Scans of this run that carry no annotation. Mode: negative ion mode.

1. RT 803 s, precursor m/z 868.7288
(60.9452, 343), (60.9483, 202), (71.0128, 609), (78.9580, 220), (89.0234, 999), (90.8815, 174), (101.0232, 433), (113.0236, 189), (119.0342, 380), (214.9498, 149), (253.2563, 188), (326.6967, 161), (694.7152, 208), (701.7019, 260)

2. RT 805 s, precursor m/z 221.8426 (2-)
(60.9509, 6), (99.9249, 7), (118.8987, 6), (121.0286, 6), (154.9915, 10), (161.8943, 5), (162.8387, 76), (176.8369, 47), (176.9043, 6), (184.8760, 5), (186.8727, 13), (202.8872, 7), (203.8311, 20), (203.8756, 8), (204.8831, 16), (219.8456, 12), (221.8426, 999), (239.8527, 6)

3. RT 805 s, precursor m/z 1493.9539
(152.9958, 830), (277.2180, 999), (279.2334, 939), (413.2118, 176), (579.9330, 158), (701.7787, 195), (839.4644, 172), (1093.5052, 161)

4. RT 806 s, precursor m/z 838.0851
(60.9444, 825), (60.9478, 776), (78.9584, 539), (89.0234, 505), (152.9955, 537), (283.2662, 999), (284.2731, 419), (838.0859, 832)

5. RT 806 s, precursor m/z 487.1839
(60.9452, 79), (73.0397, 820), (85.0397, 104), (110.9230, 52), (259.1067, 999), (344.9952, 65), (426.9838, 89), (467.0026, 66), (487.1812, 665)

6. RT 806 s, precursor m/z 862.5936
(60.9418, 917), (93.0049, 297), (213.0140, 999), (243.0192, 311), (720.3799, 412)

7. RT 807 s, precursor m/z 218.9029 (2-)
(60.9452, 412), (61.9872, 256), (154.9921, 130), (157.8853, 130), (158.8927, 202), (160.8416, 999), (170.9871, 430), (172.8834, 159), (174.9899, 677), (175.0369, 263), (178.9922, 737), (179.0309, 126), (184.8767, 160), (190.9919, 389), (198.9809, 620), (199.0002, 761), (201.8349, 587), (202.8867, 215), (237.8577, 172)

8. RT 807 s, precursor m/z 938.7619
(99.9736, 122), (253.2178, 547), (255.2328, 239), (281.2492, 999), (601.8563, 137), (702.1059, 157), (702.4398, 150), (871.3421, 170)

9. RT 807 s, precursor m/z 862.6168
(60.9409, 597), (60.9438, 546), (213.0146, 999), (310.1695, 376), (702.0314, 688)

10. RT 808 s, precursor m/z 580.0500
(95.8833, 6), (133.9724, 7), (174.1682, 7), (197.8136, 7), (347.0292, 9), (367.0354, 89), (480.5426, 7), (491.0429, 13), (559.0383, 17), (560.0436, 19), (575.7075, 6), (580.0504, 999)

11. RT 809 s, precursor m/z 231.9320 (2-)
(60.9453, 93), (84.9377, 213), (85.9454, 54), (99.9249, 960), (100.9327, 375), (101.9408, 63), (113.9405, 108), (115.9199, 619), (116.9277, 500), (127.8698, 179), (129.9358, 307), (141.9361, 109), (142.9434, 339), (143.9514, 524), (144.9232, 266), (147.9464, 147), (157.9304, 166), (159.0423, 46), (175.9416, 999), (186.9336, 518), (187.9417, 654), (218.9238, 131)

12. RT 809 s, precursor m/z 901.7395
(78.9582, 999), (168.0426, 697), (181.8867, 154), (190.1857, 154), (301.7094, 373), (514.2828, 184), (578.3452, 162), (703.0357, 369), (841.7113, 390)

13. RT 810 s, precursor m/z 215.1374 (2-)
(58.6377, 60), (60.9466, 76), (62.2282, 76), (99.9247, 80), (116.9956, 127), (122.8934, 68), (125.8724, 999), (126.8806, 77), (128.9957, 231), (157.8631, 246), (159.0423, 152), (166.9928, 343), (167.0091, 72), (170.8707, 71), (171.1021, 70), (175.9946, 62), (182.8583, 613), (186.8988, 81), (194.9879, 722), (195.0071, 179), (197.1194, 88), (219.0558, 141)

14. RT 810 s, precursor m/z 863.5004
(60.9447, 447), (60.9478, 613), (103.9957, 355), (113.9615, 422), (213.0141, 999), (702.7951, 694)

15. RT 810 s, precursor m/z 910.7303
(75.0639, 35), (78.9581, 66), (162.2058, 35), (197.8866, 29), (255.2334, 63), (281.2489, 999), (281.2842, 49), (301.7067, 107), (421.4069, 228), (702.7187, 52)

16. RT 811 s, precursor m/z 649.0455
(50.9086, 10), (98.0192, 10), (213.0148, 26), (218.9425, 46), (284.9173, 12), (332.0591, 11), (347.0128, 27), (367.0178, 14), (387.0266, 17), (392.3902, 22), (435.0239, 180), (436.0321, 14), (501.0126, 15), (539.2089, 13), (580.0425, 20), (629.0421, 39), (647.3973, 12), (649.0459, 999)

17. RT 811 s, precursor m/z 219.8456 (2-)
(160.8416, 47), (184.8764, 13), (201.8348, 27), (201.8802, 10), (202.8869, 16), (219.8455, 999)

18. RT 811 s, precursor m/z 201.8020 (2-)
(159.8931, 59), (164.8357, 999), (166.8327, 313), (201.8019, 854), (215.0212, 23), (219.8454, 26)

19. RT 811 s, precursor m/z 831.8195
(60.9428, 559), (68.9266, 190), (226.9600, 183), (281.2509, 470), (281.8710, 214), (301.7046, 456), (702.7306, 348), (813.8077, 264), (831.8192, 999)

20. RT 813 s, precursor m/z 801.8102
(60.9521, 135), (123.1454, 72), (155.1259, 70), (211.2250, 59), (248.9711, 60), (279.2301, 60), (335.2752, 60), (581.5059, 61), (590.8937, 58), (709.0290, 226), (709.1547, 66), (801.8100, 999)

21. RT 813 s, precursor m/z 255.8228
(219.8454, 999), (255.8227, 20)

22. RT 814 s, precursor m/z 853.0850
(60.9424, 72), (60.9439, 89), (60.9471, 204), (71.0127, 221), (89.0234, 367), (136.0893, 93), (213.0141, 155), (298.2574, 111), (435.9728, 102), (853.0916, 999)

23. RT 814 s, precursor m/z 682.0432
(53.0499, 39), (60.9442, 59), (60.9475, 95), (143.0114, 249), (213.0146, 391), (214.0170, 52), (229.0093, 73), (239.0120, 53), (403.0361, 54), (431.3082, 44), (453.0345, 999), (650.0527, 106), (682.0430, 467)

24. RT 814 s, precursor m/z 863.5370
(60.9455, 726), (60.9485, 368), (69.0103, 294), (84.9179, 305), (125.1628, 322), (213.0146, 999), (435.0244, 398), (702.8257, 457), (773.3771, 351)

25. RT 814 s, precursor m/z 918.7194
(153.9576, 107), (255.2336, 999), (296.1385, 110), (395.3876, 251), (400.9819, 113), (442.1212, 118), (481.3744, 120), (563.1779, 120), (702.7979, 239)

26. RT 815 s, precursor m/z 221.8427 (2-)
(60.9500, 6), (99.9248, 6), (118.8988, 6), (121.0286, 10), (141.8674, 5), (154.9917, 7), (162.8386, 86), (176.8368, 51), (176.9050, 7), (177.0345, 6), (184.8764, 5), (186.8731, 10), (202.8872, 8), (203.8317, 14), (203.8754, 9), (204.8832, 15), (219.8455, 12), (221.8425, 999)

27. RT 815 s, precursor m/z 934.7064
(255.2319, 91), (281.2491, 999), (395.3903, 313), (709.3999, 238)

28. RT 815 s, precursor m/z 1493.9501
(132.8656, 165), (134.0910, 159), (152.9958, 782), (228.9860, 162), (277.2166, 948), (279.2330, 999), (281.2483, 302), (413.2086, 205), (415.2218, 181), (702.9381, 357), (1121.1534, 205), (1269.5238, 217), (1482.4088, 194)

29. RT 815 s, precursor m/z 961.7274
(69.8935, 392), (166.8794, 376), (189.9616, 497), (281.2488, 999), (388.8571, 425), (405.0463, 390), (431.4454, 390), (517.1371, 427), (702.8566, 811), (911.9124, 437)

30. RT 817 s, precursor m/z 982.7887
(78.9580, 87), (152.9968, 52), (255.2325, 91), (281.2488, 999), (283.2645, 364), (701.9514, 99), (909.7254, 55), (982.7823, 90)

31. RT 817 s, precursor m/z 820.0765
(60.9461, 422), (142.8661, 170), (186.1803, 150), (405.7058, 158), (459.8967, 158), (552.6395, 183), (701.8011, 223), (701.9133, 187), (820.0723, 999)

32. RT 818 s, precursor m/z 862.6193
(81.9890, 420), (213.0156, 999), (293.2930, 448), (394.4635, 407), (468.9207, 455)

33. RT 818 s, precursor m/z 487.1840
(60.9459, 185), (73.0397, 715), (173.0576, 99), (259.1066, 999), (406.9925, 74), (426.9851, 65), (446.9881, 73), (466.9990, 70), (487.1831, 734)

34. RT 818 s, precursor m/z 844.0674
(60.9461, 999), (320.9458, 418), (363.4171, 494), (448.4766, 381), (648.4595, 397), (701.4064, 931), (766.1075, 424)

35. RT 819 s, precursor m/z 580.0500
(180.9291, 6), (304.0435, 6), (347.0300, 11), (367.0353, 71), (471.0288, 7), (490.6967, 6), (491.0427, 19), (511.0430, 9), (559.0345, 17), (560.0430, 15), (580.0501, 999)

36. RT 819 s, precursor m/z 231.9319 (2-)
(60.9453, 50), (84.9377, 261), (85.9458, 82), (99.9249, 973), (100.9326, 403), (101.9408, 43), (113.9409, 79), (115.9198, 748), (116.9277, 578), (127.8697, 160), (128.9285, 48), (129.9356, 383), (141.9361, 63), (142.9434, 370), (143.9516, 471), (144.9228, 237), (147.9463, 119), (157.9309, 122), (175.9414, 999), (186.9339, 514), (187.9417, 661), (218.9233, 152)

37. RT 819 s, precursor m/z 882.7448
(71.0130, 158), (78.9582, 210), (89.0233, 326), (101.0237, 208), (113.0237, 111), (119.0342, 140), (129.8356, 71), (151.0079, 68), (165.1577, 87), (168.0417, 171), (247.8066, 75), (281.2494, 999), (421.4055, 285), (702.3726, 141), (870.1232, 81)

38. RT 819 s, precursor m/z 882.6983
(71.0128, 143), (78.9582, 207), (82.9334, 66), (89.0233, 334), (101.0238, 146), (119.0342, 144), (144.9127, 68), (168.0430, 74), (215.1054, 999), (281.2487, 747), (338.2010, 66), (421.4075, 142)

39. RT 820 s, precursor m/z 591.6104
(60.9108, 161), (96.0888, 58), (143.8930, 57), (215.1017, 834), (277.2172, 68), (279.2336, 68), (325.9406, 59), (430.6768, 66), (584.6823, 67), (591.6129, 999)

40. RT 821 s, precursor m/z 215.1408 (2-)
(60.9471, 198), (75.1257, 61), (83.1595, 55), (102.5110, 59), (122.8938, 86), (125.8725, 999), (128.9951, 219), (153.1273, 99), (157.8627, 299), (159.0424, 140), (166.9920, 316), (171.1024, 70), (182.8598, 513), (192.3885, 69), (194.9870, 591), (195.0070, 185), (197.1187, 107)

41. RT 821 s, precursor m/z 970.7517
(72.0780, 112), (166.0676, 123), (279.2328, 999), (281.2490, 517), (421.4047, 125), (423.4226, 367), (702.5688, 185), (750.8397, 159)

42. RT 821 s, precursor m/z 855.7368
(60.9427, 122), (78.9580, 999), (168.0427, 625), (473.0680, 59), (702.2939, 106), (779.2470, 55), (855.7366, 307)

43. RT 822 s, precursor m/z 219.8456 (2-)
(60.9459, 6), (129.8666, 6), (160.8417, 64), (184.8761, 12), (201.8345, 14), (201.8802, 9), (202.8867, 16), (219.8455, 999)

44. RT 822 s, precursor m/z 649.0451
(60.9504, 27), (109.1157, 15), (213.0140, 18), (214.9976, 121), (215.0244, 84), (223.8243, 11), (262.0995, 13), (289.3192, 13), (345.0276, 15), (347.0099, 16), (367.0187, 20), (387.0257, 22), (392.3906, 15), (435.0229, 185), (580.0460, 18), (629.0420, 30), (649.0460, 999)

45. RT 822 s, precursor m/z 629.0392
(71.9442, 12), (359.2445, 14), (521.0220, 17), (569.5167, 13), (609.0343, 18), (629.0398, 999)

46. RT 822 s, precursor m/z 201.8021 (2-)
(159.8930, 60), (164.8356, 999), (166.8327, 304), (201.8019, 805), (219.8454, 39)

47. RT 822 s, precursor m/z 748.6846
(60.9429, 999), (90.0713, 300), (126.0066, 320), (152.9955, 645), (174.9280, 289), (278.2199, 373), (279.2335, 422), (283.2654, 444), (570.4080, 348), (688.4026, 390), (737.7452, 357)

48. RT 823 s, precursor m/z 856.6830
(78.9580, 965), (109.1053, 58), (128.8321, 68), (168.0428, 652), (218.1267, 380), (281.2488, 999), (301.6987, 75), (395.3909, 242), (466.1810, 75)

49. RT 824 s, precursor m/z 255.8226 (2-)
(217.8500, 23), (219.8454, 999)

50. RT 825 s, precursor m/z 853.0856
(60.9469, 289), (78.9583, 142), (213.0152, 204), (481.7951, 115), (507.9434, 113), (656.0452, 119), (701.4808, 160), (853.0873, 999)

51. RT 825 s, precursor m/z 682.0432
(60.9439, 46), (60.9470, 104), (137.9611, 41), (143.0110, 261), (178.8207, 42), (213.0143, 432), (260.1385, 44), (399.8786, 44), (453.0335, 999), (611.1810, 55), (650.0488, 102), (682.0433, 471)

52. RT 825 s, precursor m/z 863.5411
(60.9454, 933), (60.9486, 690), (213.0149, 943), (238.1003, 459), (394.7032, 490), (702.6084, 666), (702.7352, 999)

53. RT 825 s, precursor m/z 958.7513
(255.2339, 226), (281.2492, 999), (409.4039, 289), (702.7159, 253), (743.8938, 158)

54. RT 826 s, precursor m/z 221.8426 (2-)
(60.9443, 6), (60.9473, 7), (121.0285, 8), (154.9921, 6), (162.8386, 81), (176.8366, 49), (176.9050, 6), (184.8751, 6), (186.8721, 12), (201.8791, 7), (202.8867, 9), (203.8318, 20), (203.8764, 10), (204.8834, 13), (219.8458, 11), (221.8425, 999)

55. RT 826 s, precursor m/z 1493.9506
(140.8453, 207), (152.9956, 777), (218.9731, 879), (277.2167, 999), (279.2332, 960), (281.2464, 249), (305.2483, 218), (473.6853, 241), (515.1913, 194), (1169.3918, 194)

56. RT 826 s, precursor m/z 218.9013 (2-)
(61.9870, 129), (65.3079, 105), (132.9895, 154), (158.8931, 106), (159.8598, 126), (160.8414, 810), (170.9871, 389), (174.9898, 999), (175.0370, 236), (178.9920, 425), (190.9922, 289), (198.9819, 596), (198.9994, 685), (201.8353, 396)

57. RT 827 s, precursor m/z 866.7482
(60.9460, 380), (71.0128, 655), (74.0048, 146), (89.0234, 999), (101.0235, 647), (113.0235, 344), (119.0342, 195), (301.7033, 548), (702.0499, 214), (842.5437, 178)

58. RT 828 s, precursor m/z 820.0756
(60.9524, 330), (78.9580, 136), (281.2470, 159), (396.1698, 128), (592.0253, 150), (708.9576, 162), (709.0853, 315), (820.0724, 999)

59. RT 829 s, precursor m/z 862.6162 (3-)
(186.8346, 802), (435.0193, 854), (654.5804, 820), (702.2230, 947), (702.3400, 999), (1749.1072, 949)

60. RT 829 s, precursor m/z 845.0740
(60.9465, 999), (438.3576, 438), (658.8902, 437), (702.7543, 861), (845.0715, 851)

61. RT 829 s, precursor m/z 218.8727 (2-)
(60.9456, 294), (61.9873, 407), (84.1737, 137), (114.6271, 136), (132.9897, 239), (154.9922, 301), (156.0497, 147), (158.8925, 194), (160.8415, 999), (170.9870, 516), (172.8835, 168), (174.9891, 891), (175.0379, 279), (178.9918, 484), (184.8759, 242), (190.9915, 458), (198.9820, 633), (198.9993, 676), (199.0173, 174), (201.8347, 559), (201.8792, 162), (202.8871, 234)

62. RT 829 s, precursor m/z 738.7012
(57.9660, 405), (60.9439, 999), (122.0768, 440), (146.9127, 388), (229.8499, 414), (277.2169, 515), (337.3479, 640), (702.0618, 650), (738.6957, 839)

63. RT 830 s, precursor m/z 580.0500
(109.8580, 7), (124.1276, 6), (261.8611, 7), (271.3150, 6), (363.7447, 6), (367.0352, 95), (404.2619, 8), (408.2885, 6), (491.0486, 14), (511.0427, 6), (539.0362, 6), (559.0374, 18), (560.0446, 18), (580.0502, 999)

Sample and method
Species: Danio rerio
Acquired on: Thermo Q Exactive HF-X Orbitrap
Time: 4 weeks
Method: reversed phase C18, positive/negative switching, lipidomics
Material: muscle
Genotype: wild type
Sample: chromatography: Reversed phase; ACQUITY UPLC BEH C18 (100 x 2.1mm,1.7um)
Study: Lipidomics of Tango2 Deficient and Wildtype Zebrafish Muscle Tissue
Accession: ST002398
